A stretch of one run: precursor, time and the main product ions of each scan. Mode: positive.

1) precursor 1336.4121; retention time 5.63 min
MZ | INTENSITY
---: | ---:
457.2670 | 999
583.3229 | 621
227.1013 | 415
1039.5835 | 369
326.1704 | 339
1040.5825 | 207
458.2680 | 185
1032.6068 | 170
584.3262 | 163
1033.6134 | 160
638.3544 | 158
455.2633 | 143
300.1898 | 139
585.3230 | 124

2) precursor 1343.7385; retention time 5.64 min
MZ | INTENSITY
---: | ---:
457.2631 | 999
583.3184 | 527
227.1026 | 299
326.1736 | 292
458.2654 | 248
245.1140 | 247
1032.6149 | 213
1039.5791 | 197
231.1690 | 185
300.1886 | 185
226.1184 | 183
1047.5986 | 179
638.3498 | 175
455.2631 | 153

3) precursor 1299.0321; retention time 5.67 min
MZ | INTENSITY
---: | ---:
245.1132 | 999
583.3229 | 475
827.4304 | 410
828.4328 | 360
584.3309 | 262
1032.6104 | 221
400.2127 | 203
563.2584 | 156
301.1407 | 137
609.3341 | 135
455.2693 | 133
197.1274 | 123
1033.5962 | 120
622.3525 | 117

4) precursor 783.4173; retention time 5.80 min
MZ | INTENSITY
---: | ---:
783.4133 | 999
86.0949 | 41
263.1388 | 32
129.0993 | 31
197.1252 | 29
245.1216 | 28
169.1330 | 25
173.1272 | 25
216.1007 | 25
244.1331 | 24

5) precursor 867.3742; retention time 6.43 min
MZ | INTENSITY
---: | ---:
453.1671 | 999
454.1678 | 303
437.1957 | 118
187.1425 | 108
120.0809 | 74
455.1645 | 74
136.0719 | 71
183.1488 | 64
226.1154 | 52
86.0980 | 51
300.1939 | 44
244.1291 | 42
169.1328 | 37
215.1360 | 36

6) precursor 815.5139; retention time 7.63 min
MZ | INTENSITY
---: | ---:
815.5124 | 999
184.0740 | 55

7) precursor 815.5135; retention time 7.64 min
MZ | INTENSITY
---: | ---:
815.5150 | 999
184.0690 | 75
135.0027 | 25

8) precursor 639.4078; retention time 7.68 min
MZ | INTENSITY
---: | ---:
639.4081 | 999
184.0726 | 171
339.2098 | 22
86.0937 | 13

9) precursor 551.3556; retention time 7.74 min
MZ | INTENSITY
---: | ---:
551.3558 | 999
345.2345 | 152
323.2551 | 65
184.0728 | 46
340.2280 | 45
357.2292 | 40

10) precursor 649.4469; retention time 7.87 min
MZ | INTENSITY
---: | ---:
649.4494 | 999
184.0717 | 352

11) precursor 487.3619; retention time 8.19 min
MZ | INTENSITY
---: | ---:
487.3611 | 999
375.1695 | 192
319.1097 | 165
263.0478 | 108
376.1766 | 78
431.2411 | 65
264.0512 | 50
371.1589 | 39
320.1170 | 37

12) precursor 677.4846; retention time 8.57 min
MZ | INTENSITY
---: | ---:
677.4810 | 999
495.4050 | 399
184.0732 | 130
496.4113 | 126
109.1046 | 95
229.1395 | 59
577.5294 | 49
533.4167 | 47

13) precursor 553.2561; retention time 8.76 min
MZ | INTENSITY
---: | ---:
550.6299 | 999
553.2548 | 831
551.6334 | 366
298.3492 | 64

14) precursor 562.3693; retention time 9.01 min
MZ | INTENSITY
---: | ---:
560.1299 | 999
559.1312 | 972
562.3669 | 473
559.4291 | 113
395.2697 | 60
209.0767 | 48

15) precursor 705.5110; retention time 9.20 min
MZ | INTENSITY
---: | ---:
705.5126 | 999
184.0728 | 31

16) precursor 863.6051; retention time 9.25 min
MZ | INTENSITY
---: | ---:
863.6070 | 999
184.0698 | 69

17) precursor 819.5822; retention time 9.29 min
MZ | INTENSITY
---: | ---:
184.0732 | 999
819.5796 | 819
185.0770 | 98
816.5681 | 62
517.3184 | 47

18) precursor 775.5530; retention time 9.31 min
MZ | INTENSITY
---: | ---:
775.5547 | 999
184.0723 | 200
631.4976 | 145
270.2436 | 79
385.2405 | 76
293.2068 | 41
632.4913 | 39

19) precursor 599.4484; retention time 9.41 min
MZ | INTENSITY
---: | ---:
599.4504 | 999
596.6071 | 46
312.3331 | 39
597.6063 | 30

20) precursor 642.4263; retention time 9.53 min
MZ | INTENSITY
---: | ---:
642.4211 | 999
391.3048 | 98
283.2588 | 93
121.0138 | 67
184.8849 | 44
284.2686 | 43

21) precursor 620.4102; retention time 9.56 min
MZ | INTENSITY
---: | ---:
540.0054 | 999
477.9884 | 390
558.0172 | 305
393.9707 | 236
475.9929 | 205
455.9875 | 196
415.9725 | 146
620.4114 | 115
413.9762 | 108
541.0082 | 105
331.9543 | 94
351.9590 | 70
457.9820 | 66
289.9429 | 61

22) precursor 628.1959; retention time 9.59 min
MZ | INTENSITY
---: | ---:
355.0683 | 999
223.0652 | 514
281.0523 | 333
356.0707 | 317
285.0071 | 287
299.0594 | 252
371.1013 | 231
357.0691 | 199
266.9991 | 192
359.0280 | 186
225.0411 | 142
300.0621 | 142
207.0330 | 131
429.0924 | 131

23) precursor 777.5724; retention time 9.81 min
MZ | INTENSITY
---: | ---:
777.5701 | 999
184.0729 | 571
413.2606 | 60
267.9866 | 55
393.2945 | 55

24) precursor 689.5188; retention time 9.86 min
MZ | INTENSITY
---: | ---:
689.5197 | 999
686.4528 | 140
284.8137 | 115
184.0732 | 108
687.4396 | 70
184.8877 | 61

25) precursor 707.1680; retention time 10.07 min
MZ | INTENSITY
---: | ---:
707.1680 | 999
357.0680 | 50
356.0707 | 49
355.0708 | 27
299.0610 | 26
223.0606 | 21
373.0945 | 19
283.0490 | 19
281.0515 | 17
301.0601 | 15
282.0481 | 14
361.0266 | 14
431.0836 | 12
358.0602 | 11

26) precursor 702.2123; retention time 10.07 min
MZ | INTENSITY
---: | ---:
355.0688 | 999
356.0698 | 477
299.0622 | 420
184.0734 | 402
371.1014 | 324
223.0628 | 318
281.0523 | 293
359.0281 | 271
285.0096 | 268
429.0889 | 213
267.0050 | 189
341.0171 | 183
149.0445 | 166
297.0818 | 152

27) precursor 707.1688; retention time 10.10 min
MZ | INTENSITY
---: | ---:
707.1674 | 999
355.0697 | 46
357.0657 | 37
223.0607 | 33
184.8873 | 28
641.5630 | 27
268.9996 | 26
356.0637 | 26
299.0599 | 22
284.8138 | 21
225.0586 | 19
361.0256 | 17
342.0125 | 17
445.1101 | 16

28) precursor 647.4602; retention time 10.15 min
MZ | INTENSITY
---: | ---:
647.4597 | 999
441.2900 | 181
184.0746 | 180
347.1795 | 175
184.8895 | 96
385.2303 | 94
291.1165 | 85
189.1618 | 61
284.8132 | 57
147.1121 | 53

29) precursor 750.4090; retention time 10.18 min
MZ | INTENSITY
---: | ---:
709.3801 | 999
710.3864 | 475
711.3814 | 474
712.3800 | 217
184.0733 | 53
713.3870 | 35
693.3546 | 31
284.8127 | 26
184.8880 | 21
696.3565 | 21

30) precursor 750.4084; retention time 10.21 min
MZ | INTENSITY
---: | ---:
709.3815 | 999
710.3819 | 478
711.3806 | 469
712.3847 | 156
184.0734 | 53
713.3768 | 41
693.3596 | 34
694.3504 | 26

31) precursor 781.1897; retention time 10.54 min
MZ | INTENSITY
---: | ---:
781.1863 | 999
355.0718 | 96
356.0699 | 81
357.0662 | 70
223.0634 | 45
373.0980 | 42
431.0846 | 35
359.0300 | 32
429.0934 | 32
358.0652 | 30
225.0511 | 29
341.0169 | 29
371.1003 | 27
184.0755 | 27

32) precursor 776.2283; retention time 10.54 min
MZ | INTENSITY
---: | ---:
355.0697 | 999
299.0597 | 392
356.0719 | 336
371.1007 | 294
359.0273 | 275
281.0522 | 213
429.0889 | 201
223.0617 | 194
285.0085 | 192
357.0678 | 191
341.0182 | 181
372.0997 | 137
430.0853 | 110
149.0449 | 88

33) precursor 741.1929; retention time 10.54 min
MZ | INTENSITY
---: | ---:
281.0507 | 999
299.0603 | 956
149.0449 | 608
359.0280 | 558
355.0691 | 491
147.0654 | 441
341.0186 | 434
300.0623 | 406
415.0370 | 385
221.0838 | 293
360.0272 | 283
225.0407 | 262
344.9762 | 251
342.0170 | 241

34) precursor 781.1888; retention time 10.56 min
MZ | INTENSITY
---: | ---:
781.1874 | 999
355.0707 | 143
357.0670 | 113
356.0702 | 78
359.0317 | 54
299.0638 | 50
266.9954 | 45
373.0956 | 42
361.0291 | 40
341.0143 | 38
223.0610 | 34
282.0541 | 30
371.0987 | 30
285.0103 | 28

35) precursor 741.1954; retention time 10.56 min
MZ | INTENSITY
---: | ---:
299.0609 | 999
281.0512 | 902
149.0447 | 599
341.0173 | 561
415.0328 | 481
359.0298 | 479
239.0962 | 332
221.0843 | 309
355.0673 | 303
147.0650 | 279
301.0607 | 275
300.0587 | 272
360.0289 | 246
326.9645 | 244

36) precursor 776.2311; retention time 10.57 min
MZ | INTENSITY
---: | ---:
355.0699 | 999
299.0648 | 334
223.0640 | 320
356.0700 | 300
429.0887 | 291
341.0211 | 290
359.0298 | 262
281.0496 | 242
371.0992 | 229
357.0738 | 227
372.1012 | 210
285.0110 | 186
266.9969 | 160
207.0305 | 136

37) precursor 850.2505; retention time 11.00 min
MZ | INTENSITY
---: | ---:
355.0695 | 999
371.1011 | 417
356.0698 | 328
429.0888 | 248
359.0283 | 231
357.0694 | 185
223.0638 | 181
281.0494 | 180
372.1014 | 171
299.0631 | 168
341.0181 | 158
285.0101 | 102
297.0805 | 102
430.0885 | 96

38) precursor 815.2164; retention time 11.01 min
MZ | INTENSITY
---: | ---:
355.0699 | 999
299.0616 | 507
239.0937 | 315
356.0688 | 295
281.0501 | 293
221.0838 | 215
359.0293 | 183
357.0710 | 159
267.0001 | 156
149.0458 | 131
300.0632 | 126
415.0341 | 123
285.0107 | 120
73.0475 | 119

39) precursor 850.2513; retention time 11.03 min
MZ | INTENSITY
---: | ---:
355.0688 | 999
356.0695 | 398
371.1026 | 308
429.0901 | 298
223.0631 | 224
357.0693 | 187
359.0276 | 183
266.9984 | 172
299.0626 | 169
341.0201 | 168
445.1184 | 134
281.0512 | 132
372.1039 | 132
285.0080 | 110

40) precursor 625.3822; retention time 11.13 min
MZ | INTENSITY
---: | ---:
622.0290 | 999
623.0320 | 260
540.0063 | 127
477.9886 | 46
558.0176 | 39
393.9703 | 30
475.9940 | 28
455.9865 | 24
541.0091 | 22
415.9719 | 20

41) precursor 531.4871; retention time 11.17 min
MZ | INTENSITY
---: | ---:
531.4854 | 999
95.0852 | 199
339.2902 | 116
93.0687 | 107
363.7888 | 92
528.3882 | 81
408.7953 | 73
318.7948 | 67
337.1691 | 67
453.7868 | 65
491.4128 | 64
81.0696 | 63
339.1677 | 62
137.0575 | 58

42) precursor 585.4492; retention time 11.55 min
MZ | INTENSITY
---: | ---:
585.4485 | 999
529.3893 | 50
558.0122 | 30
115.9635 | 30
582.3780 | 25
530.3885 | 23
582.2908 | 19
437.1791 | 19
181.0831 | 18

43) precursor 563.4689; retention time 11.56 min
MZ | INTENSITY
---: | ---:
209.1165 | 999
237.1108 | 701
561.3969 | 173
282.2811 | 155
210.1194 | 133
238.1148 | 118
153.0537 | 107
293.1764 | 95
191.1110 | 93
310.3110 | 86
561.3337 | 77
181.1227 | 77
111.0424 | 74
181.0482 | 59

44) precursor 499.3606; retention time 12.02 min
MZ | INTENSITY
---: | ---:
499.3626 | 999
193.0784 | 65
497.2936 | 64
237.1087 | 63
179.0669 | 55

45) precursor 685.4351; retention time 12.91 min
MZ | INTENSITY
---: | ---:
685.4332 | 999
684.3738 | 44

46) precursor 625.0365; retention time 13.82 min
MZ | INTENSITY
---: | ---:
622.0282 | 999
623.0314 | 177
540.0054 | 114
477.9891 | 43
558.0165 | 38
393.9704 | 25
475.9933 | 23

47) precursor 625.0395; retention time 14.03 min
MZ | INTENSITY
---: | ---:
622.0323 | 999
623.0354 | 170
540.0086 | 111
477.9912 | 38
558.0195 | 33
475.9966 | 23
393.9727 | 22

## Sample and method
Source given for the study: food metagenome
MS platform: maXis
Preparation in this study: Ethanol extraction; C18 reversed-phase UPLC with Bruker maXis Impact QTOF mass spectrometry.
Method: C18 RP-UPLC, Bruker maXis Impact QTOF
Extract: ethanol
Material: food
Title: ONR - Human Diet - QTOF
Repository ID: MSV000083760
